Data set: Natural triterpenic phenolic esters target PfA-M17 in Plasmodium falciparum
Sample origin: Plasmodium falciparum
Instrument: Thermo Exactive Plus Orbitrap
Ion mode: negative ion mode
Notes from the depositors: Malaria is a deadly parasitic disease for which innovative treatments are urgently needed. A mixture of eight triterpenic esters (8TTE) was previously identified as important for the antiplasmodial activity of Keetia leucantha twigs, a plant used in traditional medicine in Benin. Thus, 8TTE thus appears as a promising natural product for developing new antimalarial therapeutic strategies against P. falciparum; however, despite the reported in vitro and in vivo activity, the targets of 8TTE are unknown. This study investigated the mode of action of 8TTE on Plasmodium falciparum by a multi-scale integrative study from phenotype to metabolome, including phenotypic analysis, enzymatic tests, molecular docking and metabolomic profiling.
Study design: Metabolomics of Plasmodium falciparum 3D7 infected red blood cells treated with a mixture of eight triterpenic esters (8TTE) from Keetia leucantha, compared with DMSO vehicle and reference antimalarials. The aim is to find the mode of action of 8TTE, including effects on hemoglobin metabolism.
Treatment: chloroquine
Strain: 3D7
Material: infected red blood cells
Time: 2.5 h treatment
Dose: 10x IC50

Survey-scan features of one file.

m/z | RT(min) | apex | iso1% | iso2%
556.394 | 18.69 | 6.4e5 | - | -
436.305 | 18.69 | 6.3e5 | - | -
476.321 | 18.69 | 6.2e5 | - | -
423.321 | 18.69 | 6.1e5 | - | -
539.477 | 18.69 | 6.0e5 | - | -
467.383 | 18.69 | 5.5e5 | - | -
268.227 | 18.69 | 5.0e5 | - | -
465.367 | 18.69 | 4.9e5 | - | -
408.273 | 18.69 | 4.4e5 | - | -
638.545 | 18.69 | 4.2e5 | - | -
416.300 | 18.69 | 4.1e5 | - | -
380.279 | 18.69 | 3.9e5 | - | -
386.273 | 18.69 | 3.9e5 | - | -
441.368 | 18.69 | 3.8e5 | - | -
309.180 | 18.69 | 3.7e5 | - | -
425.300 | 18.69 | 3.6e5 | - | -
650.508 | 18.69 | 3.6e5 | - | -
394.258 | 18.69 | 3.4e5 | - | -
352.248 | 18.70 | 3.2e6 | 21 | -
424.305 | 18.70 | 3.2e6 | 28 | -
426.321 | 18.70 | 2.5e6 | 23 | -
441.331 | 18.70 | 2.0e6 | 29 | -
428.300 | 18.70 | 2.0e6 | 24 | -
467.310 | 18.70 | 1.9e6 | 26 | -
469.326 | 18.70 | 1.6e6 | - | -
382.258 | 18.70 | 1.5e6 | 21 | -
531.399 | 18.70 | 1.4e6 | 28 | -
439.316 | 18.70 | 1.3e6 | 25 | -
410.289 | 18.70 | 1.3e6 | - | -
384.274 | 18.70 | 1.0e6 | - | -
451.316 | 18.70 | 9.4e5 | - | -
356.279 | 18.70 | 9.0e5 | - | -
483.342 | 18.70 | 7.6e5 | - | -
464.311 | 18.70 | 6.8e5 | - | -
536.368 | 18.70 | 5.9e5 | - | -
254.211 | 18.70 | 5.8e5 | - | -
545.451 | 18.70 | 5.2e5 | - | -
308.197 | 18.70 | 4.7e5 | - | -
468.342 | 18.70 | 4.7e5 | - | -
438.104 | 18.70 | 4.4e5 | - | -
